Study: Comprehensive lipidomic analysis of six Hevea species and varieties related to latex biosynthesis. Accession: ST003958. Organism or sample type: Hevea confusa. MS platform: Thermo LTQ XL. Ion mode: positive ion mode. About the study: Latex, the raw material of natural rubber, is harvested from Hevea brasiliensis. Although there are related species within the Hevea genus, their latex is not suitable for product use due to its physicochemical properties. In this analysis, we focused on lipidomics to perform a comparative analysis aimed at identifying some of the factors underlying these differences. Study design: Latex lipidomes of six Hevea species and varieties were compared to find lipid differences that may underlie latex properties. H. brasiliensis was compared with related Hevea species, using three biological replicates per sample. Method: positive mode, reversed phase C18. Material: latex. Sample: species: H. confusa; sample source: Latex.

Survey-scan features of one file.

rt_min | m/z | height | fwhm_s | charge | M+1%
30.65 | 225.0 | 3.4e3 | 53 | - | -
30.72 | 639.2 | 5.4e3 | 54 | - | -
30.79 | 790.4 | 5.5e3 | 16 | - | -
30.86 | 737.1 | 4.6e3 | 23 | - | -
30.86 | 404.8 | 4.6e3 | 15 | - | -
30.92 | 705.6 | 6.8e3 | 31 | - | -
30.92 | 905.2 | 5.4e3 | 31 | - | -
30.97 | 519.2 | 7.5e3 | 22 | - | -
30.98 | 813.2 | 5.3e3 | 44 | 1 | 63
30.98 | 489.1 | 2.7e3 | 24 | - | -
31.02 | 706.6 | 2.9e3 | 35 | - | -
31.02 | 222.3 | 1.6e3 | 11 | - | -
31.03 | 281.1 | 3.6e3 | 16 | - | -
31.03 | 1031.5 | 2.6e3 | 9 | - | -
31.04 | 573.9 | 6.5e3 | 50 | - | -
31.04 | 423.8 | 4.2e3 | 10 | - | -
31.04 | 1004.3 | 3.8e3 | 14 | - | -
31.07 | 378.9 | 3.4e3 | 6 | - | -
31.11 | 527.9 | 3.9e3 | 9 | - | -
31.11 | 479.9 | 1.7e3 | 12 | - | -
31.13 | 569.9 | 3.5e3 | 23 | - | -
31.13 | 511.9 | 2.6e3 | 8 | - | -
31.16 | 509.8 | 3.9e3 | 8 | - | -
31.16 | 464.8 | 3.3e3 | 9 | - | -
31.19 | 330.8 | 6.4e3 | 22 | - | -
31.19 | 379.0 | 4.0e3 | 7 | - | -
31.19 | 630.8 | 3.3e3 | 6 | - | -
31.19 | 249.1 | 3.0e3 | 6 | - | -
31.19 | 517.7 | 2.5e3 | 7 | - | -
31.21 | 683.6 | 3.8e3 | 4 | - | -
31.23 | 767.3 | 7.7e3 | 32 | - | -
31.23 | 497.2 | 6.4e3 | 35 | - | -
31.23 | 790.4 | 5.8e3 | 21 | - | -
31.24 | 341.1 | 6.4e3 | 20 | - | -
31.27 | 242.9 | 2.1e3 | 10 | - | -
31.28 | 519.2 | 6.0e3 | 8 | 1 | 39
31.28 | 745.3 | 3.5e3 | 19 | - | -
31.28 | 231.1 | 1.9e3 | 6 | - | -
31.29 | 226.9 | 5.6e3 | 13 | - | -
31.29 | 569.9 | 2.8e3 | 6 | - | -
31.29 | 236.5 | 1.5e3 | 9 | - | -
31.31 | 449.8 | 4.5e3 | 25 | - | -
31.31 | 783.4 | 2.3e3 | 15 | - | -
31.32 | 639.1 | 2.1e3 | 11 | - | -
31.35 | 699.6 | 5.6e3 | 11 | - | -
31.35 | 503.1 | 3.2e3 | 14 | - | -
31.40 | 527.9 | 7.8e3 | 18 | - | -
31.40 | 363.8 | 7.2e3 | 11 | - | -
31.40 | 1011.5 | 4.0e3 | 16 | - | -
31.45 | 509.9 | 6.1e3 | 14 | - | -
31.45 | 519.2 | 5.2e3 | 18 | - | -
31.46 | 378.8 | 6.7e3 | 14 | - | -
31.46 | 630.8 | 6.2e3 | 19 | - | -
31.46 | 554.9 | 5.5e3 | 11 | - | -
31.46 | 301.9 | 4.5e3 | 18 | - | -
31.46 | 296.0 | 2.2e3 | 15 | - | -
31.54 | 341.1 | 4.5e3 | 3 | - | -
31.56 | 535.8 | 2.6e3 | 6 | - | -
31.59 | 221.1 | 2.9e3 | 15 | - | -
31.60 | 281.1 | 5.3e3 | 18 | - | -
31.61 | 341.1 | 4.9e3 | 6 | - | -
31.61 | 299.0 | 3.4e3 | 4 | - | -
31.62 | 359.0 | 5.0e3 | 5 | - | -
31.62 | 223.1 | 3.3e3 | 12 | - | -
31.63 | 296.0 | 3.2e3 | 6 | - | -
31.67 | 225.1 | 2.6e3 | 9 | - | -
31.73 | 359.8 | 6.8e3 | 8 | - | -
31.73 | 467.8 | 4.6e3 | 13 | - | -
31.73 | 423.8 | 4.3e3 | 13 | - | -
31.73 | 469.8 | 3.8e3 | 7 | - | -
31.73 | 511.8 | 2.6e3 | 12 | - | -
31.80 | 415.1 | 3.0e3 | 23 | - | -
31.81 | 341.1 | 5.8e3 | 9 | - | -
31.81 | 1106.7 | 4.3e3 | 123 | - | -
31.81 | 209.1 | 2.5e3 | 14 | - | -
31.82 | 359.0 | 4.9e3 | 50 | - | -
31.84 | 341.1 | 5.2e3 | 3 | - | -
31.90 | 341.1 | 5.4e3 | 4 | - | -
31.96 | 221.1 | 3.0e3 | 3 | - | -
31.96 | 225.0 | 2.6e3 | 7 | - | -
32.01 | 503.1 | 3.3e3 | 10 | - | -
32.04 | 341.1 | 5.9e3 | 12 | - | -
32.08 | 223.1 | 2.5e3 | 10 | - | -
32.10 | 415.1 | 3.4e3 | 9 | - | -
32.15 | 519.2 | 3.2e3 | 13 | - | -
32.15 | 209.1 | 2.0e3 | 11 | - | -
32.24 | 401.1 | 2.5e3 | 6 | - | -
32.26 | 221.1 | 3.5e3 | 14 | - | -
32.30 | 203.1 | 2.4e3 | 14 | - | -
32.31 | 221.0 | 3.2e3 | 7 | - | -
32.35 | 503.1 | 2.9e3 | 21 | - | -
32.35 | 1146.6 | 2.5e3 | 17 | - | -
32.38 | 221.1 | 3.3e3 | 7 | - | -
32.38 | 519.2 | 2.4e3 | 13 | - | -
32.39 | 341.1 | 4.8e3 | 6 | - | -
32.39 | 281.1 | 3.5e3 | 32 | - | -
32.39 | 225.0 | 2.0e3 | 6 | - | -
32.42 | 209.1 | 2.0e3 | 16 | - | -
32.53 | 359.0 | 3.8e3 | 30 | - | -
32.55 | 221.0 | 3.2e3 | 17 | - | -
32.62 | 341.1 | 4.2e3 | 11 | - | -
32.62 | 1146.6 | 2.2e3 | 5 | - | -
32.62 | 219.2 | 1.9e3 | 10 | - | -
32.66 | 401.1 | 3.0e3 | 17 | - | -
32.67 | 288.9 | 2.1e3 | 5 | - | -
32.70 | 341.1 | 4.5e3 | 3 | - | -
32.70 | 350.9 | 2.2e3 | 6 | - | -
32.71 | 1146.6 | 2.5e3 | 5 | - | -
32.71 | 223.1 | 2.3e3 | 11 | - | -
32.74 | 503.1 | 3.3e3 | 26 | - | -
32.75 | 341.1 | 4.1e3 | 5 | - | -
32.75 | 221.1 | 3.6e3 | 17 | - | -
32.80 | 1163.7 | 2.0e3 | 4 | - | -
32.84 | 341.1 | 4.1e3 | 6 | - | -
32.84 | 282.9 | 3.5e3 | 41 | - | -
32.90 | 299.1 | 6.3e3 | 40 | - | -
32.91 | 281.1 | 2.6e3 | 8 | - | -
32.92 | 341.1 | 3.5e3 | 8 | - | -
32.93 | 429.1 | 4.0e3 | 14 | - | -
32.96 | 1129.9 | 5.8e3 | 61 | - | -
32.96 | 219.2 | 2.2e3 | 4 | - | -
32.97 | 221.1 | 2.9e3 | 4 | - | -
33.00 | 341.1 | 3.9e3 | 6 | - | -
33.04 | 281.1 | 4.0e3 | 27 | - | -
33.04 | 281.1 | 2.3e3 | 9 | - | -
33.05 | 415.1 | 4.8e3 | 3 | - | -
33.05 | 359.0 | 3.9e3 | 20 | - | -
33.13 | 350.9 | 2.2e3 | 8 | - | -
33.18 | 341.1 | 5.4e3 | 6 | - | -
33.18 | 1146.6 | 2.9e3 | 52 | - | -
33.19 | 415.0 | 5.7e3 | 57 | - | -
33.19 | 221.1 | 2.8e3 | 6 | - | -
33.19 | 1163.6 | 1.8e3 | 6 | - | -
33.20 | 255.9 | 2.7e3 | 4 | - | -
33.25 | 429.1 | 4.2e3 | 22 | - | -
33.31 | 341.1 | 4.6e3 | 6 | - | -
33.32 | 221.1 | 4.1e3 | 8 | - | -
33.34 | 255.9 | 3.2e3 | 6 | - | -
33.34 | 223.1 | 2.0e3 | 6 | - | -
33.40 | 221.1 | 3.9e3 | 5 | - | -
33.46 | 341.1 | 4.0e3 | 8 | - | -
33.46 | 359.0 | 3.1e3 | 6 | - | -
33.47 | 202.7 | 1.3e3 | 4 | - | -
33.51 | 223.0 | 2.0e3 | 6 | - | -
33.52 | 350.9 | 2.2e3 | 7 | - | -
33.54 | 221.1 | 4.1e3 | 9 | - | -
33.56 | 281.1 | 2.4e3 | 12 | - | -
33.57 | 429.1 | 4.5e3 | 28 | - | -
33.59 | 255.9 | 3.1e3 | 31 | - | -
33.60 | 341.1 | 4.5e3 | 10 | - | -
33.62 | 221.0 | 4.9e3 | 4 | - | -
33.64 | 223.1 | 2.7e3 | 9 | - | -
33.67 | 282.9 | 2.6e3 | 5 | - | -
33.70 | 274.8 | 1.4e3 | 6 | - | -
33.74 | 221.1 | 2.5e3 | 10 | - | -
33.75 | 341.1 | 4.0e3 | 15 | - | -
33.76 | 355.1 | 8.1e3 | 43 | - | -
33.77 | 1129.9 | 6.0e3 | 91 | - | -
33.78 | 299.1 | 5.5e3 | 36 | - | -
33.83 | 221.1 | 5.5e3 | 7 | - | -
33.83 | 1146.6 | 2.4e3 | 9 | - | -
33.85 | 209.0 | 2.0e3 | 3 | - | -
33.90 | 1306.5 | 2.2e3 | 4 | - | -
33.97 | 341.1 | 4.0e3 | 9 | - | -
33.98 | 355.1 | 7.8e3 | 13 | - | -
34.02 | 255.9 | 2.1e3 | 9 | - | -
34.03 | 281.1 | 2.5e3 | 24 | - | -
34.04 | 221.1 | 4.0e3 | 4 | - | -
34.13 | 341.1 | 3.8e3 | 10 | - | -
34.17 | 209.1 | 2.0e3 | 6 | - | -
34.18 | 255.9 | 1.9e3 | 3 | - | -
34.21 | 415.0 | 5.6e3 | 34 | - | -
34.21 | 1146.6 | 2.0e3 | 6 | - | -
34.23 | 341.1 | 3.6e3 | 3 | - | -
34.23 | 203.1 | 1.5e3 | 4 | - | -
34.26 | 341.1 | 4.1e3 | 4 | - | -
34.30 | 281.1 | 2.4e3 | 6 | - | -
34.33 | 221.1 | 4.1e3 | 15 | - | -
34.35 | 341.1 | 4.5e3 | 5 | - | -
34.42 | 341.1 | 3.5e3 | 8 | - | -
34.42 | 219.2 | 2.2e3 | 6 | - | -
34.47 | 503.1 | 4.4e3 | 87 | - | -
34.48 | 221.1 | 4.3e3 | 9 | - | -
34.52 | 223.1 | 2.5e3 | 28 | - | -
34.54 | 1146.6 | 2.5e3 | 35 | - | -
34.58 | 341.1 | 4.3e3 | 11 | - | -
34.62 | 221.1 | 3.5e3 | 5 | - | -
34.63 | 415.0 | 5.7e3 | 8 | - | -
34.63 | 219.2 | 2.1e3 | 9 | - | -
34.70 | 221.1 | 4.2e3 | 5 | - | -
34.80 | 356.1 | 2.4e3 | 6 | - | -
34.81 | 341.1 | 3.9e3 | 11 | - | -
34.82 | 221.1 | 4.4e3 | 11 | - | -
34.89 | 341.1 | 3.8e3 | 6 | - | -
34.89 | 223.1 | 2.2e3 | 11 | - | -
